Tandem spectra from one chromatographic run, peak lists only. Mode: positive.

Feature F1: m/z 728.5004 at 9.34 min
117.0908 5
157.1021 5
337.1013 9
725.4968 60
725.8315 87
726.1689 63
726.5034 37
726.8411 12
726.9925 7
728.4985 100

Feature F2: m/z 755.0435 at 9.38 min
117.0940 54
186.1237 48
389.2552 65
447.2905 100
448.2990 37
505.3400 87
563.3745 41
621.4239 57
679.4598 48
753.4897 64

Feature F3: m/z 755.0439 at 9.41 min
157.1036 47
175.1309 53
186.1238 42
389.2496 72
447.2912 100
505.3362 59
563.3746 67
621.4153 85
737.5018 64
753.4865 100

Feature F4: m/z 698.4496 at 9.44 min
337.1056 7
384.3215 5
675.9431 6
676.4445 5
698.4529 100

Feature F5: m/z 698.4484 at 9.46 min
337.1010 6
384.3196 5
665.6066 4
675.4608 9
698.4534 100

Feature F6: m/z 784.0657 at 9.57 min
117.0908 73
175.1323 68
186.1210 100
233.1758 53
337.1093 59
389.2558 59
447.2902 77
505.3356 81
621.4188 56
737.5071 68

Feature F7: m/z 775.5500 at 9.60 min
115.0756 40
117.0914 68
175.1327 66
389.2520 90
447.2930 100
505.3354 68
563.3772 65
621.4182 67
679.4641 62
737.4991 42

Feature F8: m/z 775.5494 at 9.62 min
115.0757 81
117.0917 73
175.1326 43
331.2077 45
389.2510 81
447.2929 85
505.3350 100
563.3776 54
621.4186 66
679.4606 45

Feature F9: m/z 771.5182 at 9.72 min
115.0748 11
117.0912 8
157.1243 11
337.1059 11
389.2538 9
447.2913 8
621.4131 12
679.4624 8
737.4996 9
771.5183 100

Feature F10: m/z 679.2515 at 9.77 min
337.1054 53
338.1117 17
365.1359 100
366.1389 30
367.1284 4
677.4109 9

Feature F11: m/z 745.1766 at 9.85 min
115.0766 4
409.2640 4
429.2892 4
447.2905 6
496.3292 4
737.5088 4
745.1818 100

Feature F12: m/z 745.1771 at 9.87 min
117.0913 6
157.1188 4
337.1057 5
438.2848 5
505.3306 5
554.3774 4
745.1802 100

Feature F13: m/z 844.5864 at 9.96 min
157.1208 2
175.1322 2
337.1050 3
389.2487 2
505.3332 4
621.4207 3
679.4585 2
737.5037 2
795.5528 2
844.5839 100

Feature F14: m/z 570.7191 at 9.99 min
174.0724 9
249.0614 6
365.1512 4
570.7178 100

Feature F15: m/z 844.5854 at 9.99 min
117.0907 2
186.1239 2
337.1037 2
389.2511 2
447.2867 1
505.3395 2
679.4634 2
737.5014 2
738.5178 1
844.5829 100

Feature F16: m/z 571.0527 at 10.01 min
117.0947 3
204.0915 3
232.1133 4
307.1058 4
389.2514 5
563.3808 3
571.0516 100

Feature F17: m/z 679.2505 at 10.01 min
337.1050 50
338.1107 5
365.1357 100
366.1384 21
677.4153 7

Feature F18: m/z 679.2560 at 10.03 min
337.1064 39
338.1078 7
365.1371 100
366.1365 17
677.4099 10

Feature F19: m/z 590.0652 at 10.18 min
174.0730 6
175.0694 2
203.0907 4
232.1138 3
233.1005 2
351.2226 3
389.2401 2
447.2940 2
505.3335 3
590.0646 100

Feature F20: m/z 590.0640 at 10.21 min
117.0928 2
155.0815 3
203.0891 2
232.1137 3
247.0478 3
389.2541 2
447.2835 3
481.2284 2
539.2703 2
590.0651 100

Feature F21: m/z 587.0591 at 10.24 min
117.0932 25
174.0715 16
203.0853 13
232.1145 31
261.1359 27
389.2573 15
447.2921 20
475.9937 14
505.3346 18
558.0142 100

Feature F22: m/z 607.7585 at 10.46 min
155.0780 87
174.0680 67
203.0928 94
232.1117 62
249.0617 60
261.1324 76
447.2870 90
467.3127 70
505.3350 70
563.3781 100

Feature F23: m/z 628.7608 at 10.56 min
286.8829 8
380.7507 4
467.3127 5
621.4122 6
628.7601 100

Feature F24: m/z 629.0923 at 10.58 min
232.1123 2
389.2490 2
409.2665 2
447.2949 7
467.3076 3
496.3354 2
505.3317 3
563.3809 2
621.4168 2
629.0945 100

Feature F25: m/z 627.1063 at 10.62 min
117.0907 6
174.0741 5
203.0925 7
409.2639 7
447.2922 7
505.3376 7
542.0107 12
623.0334 10
624.0338 100
625.0383 15

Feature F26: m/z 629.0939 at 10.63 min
117.0911 2
380.2488 2
389.2518 2
409.2728 3
447.2921 5
467.3102 2
505.3359 3
506.3409 2
621.4208 2
629.0938 100

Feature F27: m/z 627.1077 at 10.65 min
389.2504 8
409.2640 7
438.2855 7
447.2906 7
467.3100 6
542.0092 7
621.4236 9
623.0287 12
624.0352 100
625.0302 14

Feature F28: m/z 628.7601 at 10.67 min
174.0715 2
232.1123 2
389.2499 3
409.2660 4
447.2936 4
467.3105 2
505.3353 2
563.3781 2
621.4182 5
628.7603 100

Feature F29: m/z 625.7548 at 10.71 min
393.9695 4
413.9802 3
475.9973 3
477.9897 7
540.0048 14
541.0095 9
558.0186 5
622.0287 87
623.0329 100
624.0336 17

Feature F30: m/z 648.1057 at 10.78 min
233.1075 5
337.1047 57
338.1064 10
371.2401 5
438.2876 5
447.2941 5
496.3298 5
563.3788 4
621.4137 5
648.1084 100

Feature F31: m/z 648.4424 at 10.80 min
331.2058 3
337.1048 30
338.1080 7
389.2610 3
409.2708 5
438.2906 4
447.2906 5
505.3375 3
621.4195 5
648.4426 100

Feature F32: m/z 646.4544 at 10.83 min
175.1327 38
203.0893 37
337.1059 100
389.2541 57
409.2648 38
467.3056 45
496.3299 35
525.3520 38
563.3801 34
621.4238 52

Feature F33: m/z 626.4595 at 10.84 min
476.9983 3
477.9908 3
478.9910 5
540.0086 3
541.0097 12
559.0162 3
622.0274 4
623.0320 100
623.3812 3
624.0328 25

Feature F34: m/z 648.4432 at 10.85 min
337.1042 18
338.1130 4
389.2498 4
409.2688 3
438.2885 4
447.2910 6
496.3253 3
505.3380 3
621.4222 5
648.4417 100

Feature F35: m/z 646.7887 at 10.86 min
337.1045 100
389.2545 61
409.2691 43
438.2903 67
447.2961 44
467.3094 47
496.3302 59
505.3322 97
563.3759 62
621.4246 52

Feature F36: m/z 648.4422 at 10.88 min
337.1045 13
380.2451 3
389.2490 3
409.2623 3
438.2895 6
447.2943 5
467.3074 3
505.3325 3
621.4178 4
648.4415 100

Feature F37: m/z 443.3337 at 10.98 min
315.1005 5
399.2373 9
441.3156 6
443.3334 100

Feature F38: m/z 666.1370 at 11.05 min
117.0908 85
215.1450 53
313.1972 57
351.2271 60
409.2633 98
447.2892 62
467.3080 67
496.3207 56
505.3307 72
621.4247 100

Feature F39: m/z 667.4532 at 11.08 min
380.2430 4
389.2468 4
409.2679 4
438.2841 4
447.2963 6
467.3083 3
505.3364 4
563.3736 4
621.4178 6
667.4550 100

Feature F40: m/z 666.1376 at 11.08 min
175.1308 80
380.2455 85
389.2531 99
409.2699 97
438.2899 86
438.7914 82
467.3081 88
505.3361 86
563.3736 82
621.4139 100

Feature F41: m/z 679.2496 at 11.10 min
252.8605 4
288.8797 4
337.1040 43
338.1083 10
365.1373 100
366.1385 22
677.4128 8

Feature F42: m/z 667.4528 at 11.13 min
380.2479 4
409.2694 5
438.2884 4
447.2903 6
467.3107 4
496.3268 4
505.3312 5
563.3768 5
621.4137 5
667.4544 100

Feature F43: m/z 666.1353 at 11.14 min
380.2455 71
380.7457 50
389.2565 49
409.2704 60
438.2883 83
447.2916 100
467.3092 50
505.3348 76
525.3503 51
621.4190 59

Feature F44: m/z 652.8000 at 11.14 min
108.0863 18
117.0913 16
137.1083 14
157.1223 11
166.1272 11
175.1327 13
233.1744 9
337.1038 100
338.1031 24
447.2995 8

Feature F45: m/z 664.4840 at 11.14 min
117.0915 78
380.2481 95
389.2498 71
409.2654 100
438.2872 95
447.2921 94
467.3103 80
467.8102 91
563.3783 72
621.4237 73

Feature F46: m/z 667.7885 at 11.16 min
380.2466 4
389.2534 6
409.2689 5
438.2879 5
447.2916 6
467.3109 4
496.3303 5
505.3333 4
621.4165 4
667.7886 100

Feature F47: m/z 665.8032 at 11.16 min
186.1241 40
380.2413 44
389.2488 67
409.2654 59
438.2881 54
447.2955 100
467.3073 47
505.3358 48
563.3826 58
621.4142 57

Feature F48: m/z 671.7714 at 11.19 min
87.0464 3
286.8830 7
621.4215 3
667.4634 3
667.7899 15
668.1229 100
668.4580 73
668.7936 35
669.1344 10
669.4417 3

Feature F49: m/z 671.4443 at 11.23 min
286.8824 4
667.4563 9
667.7871 80
668.1232 100
668.2195 2
668.4595 60
668.7914 19
669.1251 6
669.4442 3

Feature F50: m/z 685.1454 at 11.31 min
117.0921 90
313.1995 65
337.1028 72
380.2471 81
389.2471 100
438.2850 83
447.2975 99
505.3425 97
621.4135 93
679.4637 66

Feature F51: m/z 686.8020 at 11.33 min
389.2471 7
409.2662 10
438.2844 8
438.7911 6
447.2938 7
467.3083 10
496.3242 6
525.3467 6
679.4561 8
686.7997 100

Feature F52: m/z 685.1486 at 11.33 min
117.0911 63
380.2464 54
389.2508 62
409.2679 76
438.2823 100
447.2941 64
496.3374 63
505.3328 61
621.4161 93
679.4691 64

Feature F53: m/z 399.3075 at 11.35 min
116.9718 11
133.9745 7
352.6770 7
399.3097 100

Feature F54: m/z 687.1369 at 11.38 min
380.2451 6
409.2696 5
447.2963 6
467.3117 5
496.3282 5
505.3361 7
563.3752 5
621.4155 8
679.4620 7
687.1342 100

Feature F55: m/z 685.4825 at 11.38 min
117.0912 65
389.2511 50
409.2673 100
438.2914 54
447.2895 84
467.3111 53
505.3331 66
563.3765 62
621.4205 64
679.4597 86

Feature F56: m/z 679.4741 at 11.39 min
175.1302 13
337.1034 54
338.1076 12
365.1365 100
366.1439 24
409.2682 12
438.2911 14
447.2953 21
467.3110 16
505.3313 17

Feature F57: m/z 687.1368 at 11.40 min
380.2466 7
409.2666 6
438.2863 8
447.2924 8
467.3119 7
496.3326 7
505.3361 8
621.4195 11
679.4610 9
687.1370 100

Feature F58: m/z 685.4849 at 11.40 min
175.1322 79
380.2447 61
389.2496 66
438.2888 70
447.2961 86
467.3069 100
505.3364 90
563.3740 75
621.4177 72
679.4608 81

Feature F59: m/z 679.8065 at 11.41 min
337.1057 55
365.1346 100
366.1387 25
380.2469 26
389.2509 20
409.2634 24
447.2910 28
467.3084 21
505.3358 25
621.4223 23

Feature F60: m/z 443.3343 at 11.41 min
352.6809 6
399.2333 6
441.3185 8
443.3351 100

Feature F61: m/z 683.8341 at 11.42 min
389.2549 86
409.2679 100
438.2865 85
447.2960 99
467.3096 91
496.3316 66
505.3350 81
563.3810 72
621.4203 92
679.4611 78

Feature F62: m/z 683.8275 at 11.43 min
380.2453 74
389.2532 70
409.2681 83
438.2860 88
447.2936 78
467.3080 100
505.3343 82
525.3536 58
563.3776 64
679.4604 75

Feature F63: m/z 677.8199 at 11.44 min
117.0907 12
337.1047 45
365.1362 100
366.1398 20
380.2453 19
438.2875 25
447.2945 21
467.3101 16
467.8124 16
563.3768 14

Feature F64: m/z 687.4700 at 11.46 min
380.2462 10
409.2683 12
438.2904 11
447.2921 10
467.3083 12
496.3313 10
505.3360 11
621.4174 10
679.4612 11
687.4699 100

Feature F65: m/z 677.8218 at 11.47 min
175.1343 16
337.1048 52
365.1358 100
366.1399 15
389.2514 21
409.2674 17
438.2882 19
447.2905 23
467.3069 15
496.3279 20

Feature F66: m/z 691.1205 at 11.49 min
174.0722 4
203.0930 3
679.4545 4
686.7988 3
687.1335 16
687.4722 100
687.8056 77
688.1409 41
688.4733 10
688.8011 3

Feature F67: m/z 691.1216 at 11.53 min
203.0945 4
563.3743 3
621.4271 3
679.4598 3
687.1388 11
687.4711 100
687.8057 79
688.1400 40
688.4628 6
688.8140 4

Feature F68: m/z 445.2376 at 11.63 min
179.0702 7
259.0285 5
315.0980 9
333.1037 5
389.1741 10
443.3345 100
445.2368 35

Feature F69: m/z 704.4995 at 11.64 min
365.1360 100
366.1378 21
380.2466 26
409.2642 22
438.2894 30
496.3306 25
505.3356 34
525.3560 23
621.4167 22
679.4631 28

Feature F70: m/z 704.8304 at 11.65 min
365.1363 100
409.2671 18
438.2851 25
467.3062 20
467.8087 23
496.8281 17
505.3366 20
563.3801 25
621.4214 21
679.4526 21

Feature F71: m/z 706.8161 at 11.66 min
365.1353 66
366.1422 10
389.2457 10
409.2689 14
438.2865 15
447.2919 15
467.3111 13
496.3298 20
505.3327 11
706.8170 100

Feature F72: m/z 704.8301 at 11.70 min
365.1356 100
389.2524 39
409.2678 47
438.2852 42
447.2945 51
467.3099 48
496.3280 43
505.3333 49
525.3534 45
679.4633 48

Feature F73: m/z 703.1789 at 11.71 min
365.1374 100
380.2479 78
409.2648 69
438.2870 82
438.7892 69
447.2931 66
496.3324 79
505.3316 71
621.4167 75
679.4644 82

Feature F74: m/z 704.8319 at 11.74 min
365.1364 100
380.2485 61
389.2510 47
409.2649 60
438.2885 51
447.2930 55
467.3051 73
496.3300 52
505.3359 48
679.4642 51

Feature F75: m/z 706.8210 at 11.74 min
365.1362 18
380.2483 8
389.2546 9
409.2650 13
438.2877 12
447.2936 9
467.3080 14
505.3391 8
679.4599 8
706.8171 100

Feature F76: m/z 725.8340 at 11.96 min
380.2400 9
410.2726 6
447.2959 9
467.3128 6
496.3190 7
505.3355 7
554.3709 5
679.4561 7
706.1420 5
725.8307 100

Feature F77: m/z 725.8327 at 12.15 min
273.1923 1
342.2226 1
409.2639 1
438.2863 2
447.2978 2
496.3250 1
525.3497 1
525.8566 1
723.9859 1
725.8293 100

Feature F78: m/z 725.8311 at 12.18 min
158.9638 3
226.9499 9
252.8771 5
306.8917 4
317.9068 3
320.8603 4
388.8504 6
706.4940 3
725.8292 100

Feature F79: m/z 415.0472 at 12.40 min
105.0333 30
149.0593 100
150.0615 10
150.9842 8
195.0083 7
212.9848 12
230.9959 5
239.0006 20
265.0092 6
283.0250 25

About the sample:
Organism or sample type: Homo sapiens
Acquired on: maXis
Study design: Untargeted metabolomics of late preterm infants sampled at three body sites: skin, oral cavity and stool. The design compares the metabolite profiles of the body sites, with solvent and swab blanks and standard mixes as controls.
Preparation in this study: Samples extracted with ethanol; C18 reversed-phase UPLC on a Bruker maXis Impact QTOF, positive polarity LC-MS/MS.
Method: C18 RP-UPLC maXis Impact positive mode
Material: skin swab
Clinical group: healthy late preterm infant
